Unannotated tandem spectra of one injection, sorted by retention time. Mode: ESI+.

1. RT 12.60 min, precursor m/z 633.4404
strong (>30%): 631.480 633.436
medium (5-30%): 98.101 133.105 150.153 177.928 312.280 340.321 409.184 465.242 485.324 521.306 522.307 523.326 579.398 630.385 630.476 631.580

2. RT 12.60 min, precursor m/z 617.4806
strong (>30%): 617.476
medium (5-30%): 223.095 303.193 304.185 333.207 339.290 361.236 362.243 469.355 601.562 614.425 615.454
weak (<5%): 140.107 227.215 286.144 334.215 614.375 615.957

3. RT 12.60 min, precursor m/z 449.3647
strong (>30%): 449.362
medium (5-30%): 146.098 149.025 150.027 377.137 432.410 446.339 447.358

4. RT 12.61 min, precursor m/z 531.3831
strong (>30%): 531.381
medium (5-30%): 361.203 528.406 529.372 529.452
weak (<5%): 109.077 143.018 186.130 309.139 329.215 417.332 495.406 528.358 528.499

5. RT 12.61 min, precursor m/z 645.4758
strong (>30%): 378.226 643.511 645.477
medium (5-30%): 190.122 245.117 258.148 264.268 276.161 286.144 291.198 332.225 333.207 379.232 463.315 631.621 632.643 642.492 643.455

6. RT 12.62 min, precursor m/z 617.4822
strong (>30%): 361.236 617.478
medium (5-30%): 263.162 315.194 362.241
weak (<5%): 146.117 227.201 263.123 264.167 277.209 297.179 303.190 317.209 343.222 469.339 614.482 615.442 615.479

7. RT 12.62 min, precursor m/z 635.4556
strong (>30%): 633.436 635.451
medium (5-30%): 409.185 521.309 523.320 524.325 632.488
weak (<5%): 146.121 157.098 402.319 459.371 522.314 525.324 577.372 579.386 618.617 632.444 632.615

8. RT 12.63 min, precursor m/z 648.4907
strong (>30%): 284.297 648.486
medium (5-30%): 123.118 190.122 245.119 266.284 286.144 304.156 322.165 339.196 378.225 406.227 630.615 632.633 633.637 645.473 646.422 646.474

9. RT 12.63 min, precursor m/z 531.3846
strong (>30%): 531.378
medium (5-30%): 495.402 528.387 529.372 529.457
weak (<5%): 221.136 289.808 303.303 333.697

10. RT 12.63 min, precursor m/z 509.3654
strong (>30%): 509.361
medium (5-30%): 136.112 209.231 285.108 324.176 397.234 409.353 421.210 507.365 507.437
weak (<5%): 446.325

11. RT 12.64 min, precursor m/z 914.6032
strong (>30%): 914.597
medium (5-30%): 118.125 146.121 323.111 351.109 363.145 382.173 400.175 419.191 591.261 617.473 794.548 798.512 854.572 855.608 856.607 911.690 912.674

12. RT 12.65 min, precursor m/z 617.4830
strong (>30%): 361.236 617.476
medium (5-30%): 263.162 362.240
weak (<5%): 264.164 315.194 316.199 363.240

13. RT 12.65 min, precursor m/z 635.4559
strong (>30%): 633.439 635.449
medium (5-30%): 523.325
weak (<5%): 236.240 253.109 313.276 361.228 380.220 409.181 410.188 411.201 477.317 521.313 522.306 524.325 631.483 632.380 632.438

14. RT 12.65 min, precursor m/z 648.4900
strong (>30%): 648.485
medium (5-30%): 190.122 226.124 245.116 258.149 266.282 284.295 286.143 304.154 332.228 339.249 378.227 406.226 407.233 632.631 633.683 645.482 646.420

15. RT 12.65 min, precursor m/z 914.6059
strong (>30%): 914.597
medium (5-30%): 280.166 293.175 351.107 372.182 400.177 418.184 854.571 855.589 911.617 911.667
weak (<5%): 146.115 305.096 314.177 345.187 352.106 354.174 857.616

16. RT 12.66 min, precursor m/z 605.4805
strong (>30%): 219.176 587.467 605.477
medium (5-30%): 93.075 141.101 146.117 147.115 275.203 313.270 314.276 349.227 521.409 588.469 589.476 602.445 603.408 603.454 603.507

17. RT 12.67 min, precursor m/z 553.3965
strong (>30%): 553.391
medium (5-30%): 313.181
weak (<5%): 250.249 257.921 312.168 314.183 315.185 504.412 506.746 550.627 551.339 551.631

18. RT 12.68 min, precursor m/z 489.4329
strong (>30%): 489.427
medium (5-30%): 487.350
weak (<5%): 128.051 176.107 364.292 421.215 486.386 487.481

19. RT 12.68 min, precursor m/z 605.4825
strong (>30%): 146.116 219.173 275.198 313.275 587.467 588.475 603.455
medium (5-30%): 48.980 173.127 175.145 220.179 314.276 349.234 350.239 531.404 532.428 602.466 603.406

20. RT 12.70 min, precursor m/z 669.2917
strong (>30%): 669.286
medium (5-30%): 567.217 568.218 569.213 609.264 610.265 611.263 627.238 628.241 629.235
weak (<5%): 531.240 532.241 570.217 573.286 591.260 592.267 630.237 634.316

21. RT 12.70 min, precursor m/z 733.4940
strong (>30%): 733.484
medium (5-30%): 207.102 233.082 261.078 279.088 297.097 561.339 673.461 674.466 730.518 731.525
weak (<5%): 189.090 235.095 261.111 280.087 449.212 618.411 621.360

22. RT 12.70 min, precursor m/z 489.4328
strong (>30%): 487.353 489.426
medium (5-30%): 128.056 307.225 392.297

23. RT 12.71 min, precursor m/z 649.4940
strong (>30%): 122.097
medium (5-30%): 105.001 118.123 190.126 279.098 286.144 287.145 297.093 304.159 322.165 378.229 462.289 630.614 632.626 633.644 634.655 646.508 647.435

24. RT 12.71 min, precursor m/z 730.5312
strong (>30%): 207.100 233.080 279.085 297.096 561.337 673.465 730.522
medium (5-30%): 189.089 191.067 217.090 235.094 251.095 261.075 353.161 409.225 449.212 621.361 727.515

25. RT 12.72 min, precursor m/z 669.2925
strong (>30%): 669.287
medium (5-30%): 567.217 568.220 569.215 609.264 610.265 611.263 627.238 628.240 629.237
weak (<5%): 531.238 532.243 570.216 573.285 591.264 612.263 630.239 634.314

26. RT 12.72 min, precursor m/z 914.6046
strong (>30%): 914.596
medium (5-30%): 351.110 354.169 360.187 378.195 400.175 418.186 794.552 854.569 855.579 856.588 857.599 911.632
weak (<5%): 338.188 419.200 486.272 548.336 858.601

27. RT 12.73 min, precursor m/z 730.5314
strong (>30%): 233.081 279.087 297.097 673.467 730.522
medium (5-30%): 205.085 207.102 217.087 235.096 261.077 449.216 561.343 618.400 621.362 674.461 727.512 728.004 728.513

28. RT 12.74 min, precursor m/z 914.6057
strong (>30%): 914.596
medium (5-30%): 314.172 342.172 358.167 360.182 372.178 376.174 378.192 400.173 418.187 419.193 572.390 854.573 855.576 856.595 857.603 911.628 912.641

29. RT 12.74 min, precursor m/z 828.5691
strong (>30%): 828.562
medium (5-30%): 288.160 328.155 329.160 334.164 374.159 656.409 658.424 716.433 768.544 769.539 770.550
weak (<5%): 118.122 310.146 347.170 352.176 771.560 825.580

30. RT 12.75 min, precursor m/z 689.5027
strong (>30%): 689.496
medium (5-30%): 687.472
weak (<5%): 223.166 225.040 298.086 299.064 300.060 355.066 357.069 371.103 407.236 429.114 466.254 647.449 648.456 686.165 686.370 687.364

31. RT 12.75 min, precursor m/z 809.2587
strong (>30%): 807.251 809.249
medium (5-30%): 146.118 494.192 541.204 601.218 609.260 611.252 627.230 668.277 669.284 670.284 705.173 747.223 749.232 750.208 765.203 767.197

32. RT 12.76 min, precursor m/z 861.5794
strong (>30%): 801.553 861.569
medium (5-30%): 146.117 261.075 263.096 279.089 307.078 335.053 351.107 448.202 511.290 689.422 690.421 802.561 857.798 858.607 859.586 859.644

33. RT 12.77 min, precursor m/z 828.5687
strong (>30%): 828.560
medium (5-30%): 277.106 288.160 295.117 302.176 306.170 334.164 346.164 374.158 656.416 658.427 659.428 716.434 718.448 768.539 769.540 770.550 771.554

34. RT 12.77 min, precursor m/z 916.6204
strong (>30%): 914.595 916.609
medium (5-30%): 321.136 360.180 378.192 856.584 857.601 912.649 913.619
weak (<5%): 305.097 314.173 332.184 400.179 418.186 742.449 744.459 854.565 855.590

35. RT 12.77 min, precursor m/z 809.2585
strong (>30%): 807.247 809.249
medium (5-30%): 146.116 334.164 601.215 626.225 643.257 668.277 669.276 670.268 707.176 711.242 747.229 749.230 765.200 767.198 768.200 807.538

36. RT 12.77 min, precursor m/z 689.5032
strong (>30%): 689.496
medium (5-30%): 377.227 378.233 379.239 433.253 577.374 647.446 686.498 687.483
weak (<5%): 276.127 335.181 433.297 465.250 488.344 648.445 649.456 685.365 687.276

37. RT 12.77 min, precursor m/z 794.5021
strong (>30%): 282.129 794.495
medium (5-30%): 128.107 145.081 184.065 264.119 283.141 306.082 319.223 538.436 560.433 561.432 615.187 651.495 791.483 791.540 792.479 792.572

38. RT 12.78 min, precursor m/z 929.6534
strong (>30%): 869.619 929.642
medium (5-30%): 122.095 217.102 286.147 304.153 316.153 350.170 377.129 563.357 810.612 870.632 871.622 875.562 925.617 926.672 926.928 927.664

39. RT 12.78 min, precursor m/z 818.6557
strong (>30%): 816.560 818.655
medium (5-30%): 282.146 283.114 305.098 311.297 387.194 418.260 464.267 482.277 504.300 540.353 594.393 706.523 707.538 754.549 814.548 815.535

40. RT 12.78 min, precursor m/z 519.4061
strong (>30%): 519.400
medium (5-30%): 123.086 177.090 237.144 258.199 516.200 517.373
weak (<5%): 223.128 479.314 517.210

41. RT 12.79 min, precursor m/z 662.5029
strong (>30%): 662.497
medium (5-30%): 159.122 250.253 264.268 308.179 336.183 337.161 420.230 420.309 421.314 438.250 550.367 551.370 644.630 645.641 646.650 659.477 660.539

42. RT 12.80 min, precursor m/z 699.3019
strong (>30%): 565.197 607.245 667.266 699.294
medium (5-30%): 549.197 566.201 567.210 593.193 594.225 608.251 609.245 625.214 635.243 636.244 668.266 669.273 670.266 696.572

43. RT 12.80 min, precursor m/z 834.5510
strong (>30%): 830.574 831.580 832.584 834.546
medium (5-30%): 231.103 249.116 270.150 277.106 289.166 295.117 296.119 306.172 334.164 335.172 546.300 770.552 771.550 773.517

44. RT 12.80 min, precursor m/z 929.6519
strong (>30%): 929.644
medium (5-30%): 118.126 122.098 146.118 201.093 286.148 395.174 461.292 480.315 592.441 687.469 735.500 847.635 869.623 870.626 925.668 926.667 927.629

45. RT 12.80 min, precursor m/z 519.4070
strong (>30%): 519.402
medium (5-30%): 167.992 237.142 479.326 481.337 516.365 516.418 517.380 517.484

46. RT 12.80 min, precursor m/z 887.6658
strong (>30%): 887.656
medium (5-30%): 390.188 424.270 647.447 775.534 776.542 883.419 883.580 884.484 885.638
weak (<5%): 147.117 161.059 225.197 281.103 456.147 551.288 591.822 645.387

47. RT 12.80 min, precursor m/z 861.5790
strong (>30%): 861.572
medium (5-30%): 146.118 217.091 279.089 307.086 319.213 402.226 434.184 448.192 623.421 689.418 690.428 801.554 802.548 857.602 858.613 859.549 859.615

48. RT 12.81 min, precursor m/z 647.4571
strong (>30%): 647.450
medium (5-30%): 423.199 535.326 536.327
weak (<5%): 190.123 193.049 211.059 266.283 284.294 286.143 405.189 424.204 461.253 479.262 537.333 591.384 592.383 632.638

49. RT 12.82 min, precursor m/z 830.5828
strong (>30%): 828.561 830.575
medium (5-30%): 277.108 288.160 295.118 306.171 334.165 352.174 374.162 656.411 658.427 719.462 768.538 769.542 770.552 771.554
weak (<5%): 249.115 546.301

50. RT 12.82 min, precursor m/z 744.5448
strong (>30%): 742.519 744.539
medium (5-30%): 122.096 205.080 207.138 234.152 251.090 252.100 262.145 308.153 334.163 463.239 518.265 520.289 630.393 632.409 633.417 741.491

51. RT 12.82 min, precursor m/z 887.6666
strong (>30%): 887.659
medium (5-30%): 163.049 344.190 409.122 681.512 741.232 775.539 776.530 777.537 883.643 884.550 884.648 885.599 885.691

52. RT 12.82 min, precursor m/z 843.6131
strong (>30%): 783.580 843.609
medium (5-30%): 146.117 193.132 215.091 217.104 237.073 278.137 323.163 351.108 537.347 650.479 671.463 734.478 761.600 762.605 785.585 841.544

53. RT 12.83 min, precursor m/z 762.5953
strong (>30%): 762.592
medium (5-30%): 136.114 288.119 306.134 364.270 392.300 408.201 418.261 490.318 504.404 530.375 538.329 564.387 604.462 650.460 651.460 760.539 760.580

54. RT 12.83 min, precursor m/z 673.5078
strong (>30%): 671.516 673.503
medium (5-30%): 109.102 125.140 244.221 327.139 419.264 421.249 439.259 445.292 463.266 543.397 629.247 670.291 670.522 671.282 671.391 671.471

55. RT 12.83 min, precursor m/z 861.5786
strong (>30%): 861.567
medium (5-30%): 135.118 146.117 262.084 263.085 307.084 340.155 381.151 578.289 634.353 689.426 690.426 801.547 802.551 803.568 858.608 859.546 859.607

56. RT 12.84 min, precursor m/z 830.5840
strong (>30%): 830.575
medium (5-30%): 270.147 277.109 288.160 295.117 306.171 334.165 352.175 658.424 768.539 770.550 771.558 828.557
weak (<5%): 316.152 335.168 710.532 718.450 719.467

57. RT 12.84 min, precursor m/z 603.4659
strong (>30%): 603.459
medium (5-30%): 46.035 146.117 288.260 289.200 291.196 292.197 310.213 313.279 315.195 347.211 495.397 555.430 594.963 600.424 600.563 601.456 601.556

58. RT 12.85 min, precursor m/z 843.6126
strong (>30%): 783.582 843.605
medium (5-30%): 122.096 217.106 277.160 306.132 318.165 323.160 453.291 497.348 671.453 761.599 784.587 785.589 840.253 840.596 841.574 841.614

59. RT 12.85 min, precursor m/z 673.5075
strong (>30%): 671.283 673.502
medium (5-30%): 419.285 460.224 542.184 568.221 569.209 610.267 611.262 612.264 628.238 629.229 669.278 670.282 670.409 670.521 671.509 671.611

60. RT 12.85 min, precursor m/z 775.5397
strong (>30%): 775.530
medium (5-30%): 135.136 139.074 146.117 184.073 447.260 536.407 551.285 552.285 645.398 663.405 665.402 771.562 772.545 772.580 773.522 773.580 773.672

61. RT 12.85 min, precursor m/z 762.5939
strong (>30%): 762.584
medium (5-30%): 184.097 253.193 288.120 306.128 308.139 362.193 382.224 385.108 494.347 538.334 604.451 650.464 651.485 758.517 760.500 760.541 760.596

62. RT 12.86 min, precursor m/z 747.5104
strong (>30%): 251.092 747.502
medium (5-30%): 205.086 223.097 233.082 252.095 269.103 463.231 575.355 635.376 687.481 744.536 745.539
weak (<5%): 317.172 576.360 636.379 688.485 743.527

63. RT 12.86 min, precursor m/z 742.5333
strong (>30%): 233.081 251.091
medium (5-30%): 177.091 205.087 252.096 269.101 308.149 381.229 403.209 463.230 518.273 554.377 575.356 630.395 631.397 632.410 635.373 687.482

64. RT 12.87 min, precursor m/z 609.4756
strong (>30%): 609.470
medium (5-30%): 606.468 607.495
weak (<5%): 271.104 312.282 313.286 324.339 327.194 350.264 417.374 461.358 497.420 563.459 573.491 606.413 607.443 607.460 607.580

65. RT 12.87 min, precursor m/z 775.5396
strong (>30%): 775.529
medium (5-30%): 107.052 146.119 533.264 585.491 663.415 664.400 771.585 772.551 773.417 773.506 773.594
weak (<5%): 122.102 165.123 203.178 759.678 765.466 771.507

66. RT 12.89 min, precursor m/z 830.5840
strong (>30%): 830.576
medium (5-30%): 277.107 288.159 295.118 306.168 316.155 334.165 658.428 770.554 771.563 828.559
weak (<5%): 270.145 333.153 335.168 352.175 659.434 710.533 719.469

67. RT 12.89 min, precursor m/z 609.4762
strong (>30%): 609.471
medium (5-30%): 284.261 607.472 607.600
weak (<5%): 207.111 225.114 289.283 310.352 312.293 314.242 321.192 327.179 340.316 353.237 407.270 462.359 563.435 590.527

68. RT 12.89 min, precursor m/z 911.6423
strong (>30%): 415.224 911.635
medium (5-30%): 209.139 314.178 341.217 369.216 380.197 387.228 416.231 453.253 477.324 478.331 572.393 573.398 574.381 747.502 907.668 909.619

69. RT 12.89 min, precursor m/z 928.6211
strong (>30%): 928.611
medium (5-30%): 326.180 344.185 372.181 373.184 390.188 391.194 757.496 848.630 868.587 869.614 870.609 872.588 925.639 926.664
weak (<5%): 354.174 367.186 756.474

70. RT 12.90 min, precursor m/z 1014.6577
strong (>30%): 1014.651
medium (5-30%): 146.116 352.190 368.145 370.203 399.200 416.205 417.211 435.217 476.222 762.559 933.669 933.738 954.638 955.649 1011.684 1011.733 1012.685

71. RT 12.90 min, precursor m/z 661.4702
strong (>30%): 661.466
medium (5-30%): 205.079 264.265 269.100 313.272 391.197 437.215 477.320 547.484 549.342 644.633 646.648 647.629 658.506 658.597 659.466 659.495 659.618

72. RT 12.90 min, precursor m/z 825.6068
strong (>30%): 306.173 334.166 658.423 770.557 825.597
medium (5-30%): 244.168 288.162 304.154 332.151 352.177 389.210 477.317 486.282 486.357 719.464 771.568 822.535 823.539

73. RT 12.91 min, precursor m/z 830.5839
strong (>30%): 830.573
medium (5-30%): 259.097 270.145 277.107 288.159 295.118 316.153 334.166 335.166 374.161 598.410 658.431 710.536 719.462 770.550 771.554 772.553 828.555

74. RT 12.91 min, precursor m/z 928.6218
strong (>30%): 928.609
medium (5-30%): 326.174 344.184 372.180 390.188 868.587 869.594
weak (<5%): 308.165 345.182 354.168 373.184 391.193 408.192 756.469 808.564 870.617 925.646 926.654

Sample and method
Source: Cyanobacteria
MS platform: maXis
Preparation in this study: Crude extracts of field-collected cyanobacteria analysed by LC-MS/MS on a Bruker maXis instrument.
Material: field-collected marine cyanobacteria crude extract
Method: maXis LC-MS/MS
Data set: Marine Cyanobacteria of Panamanian and Red Sea Origin
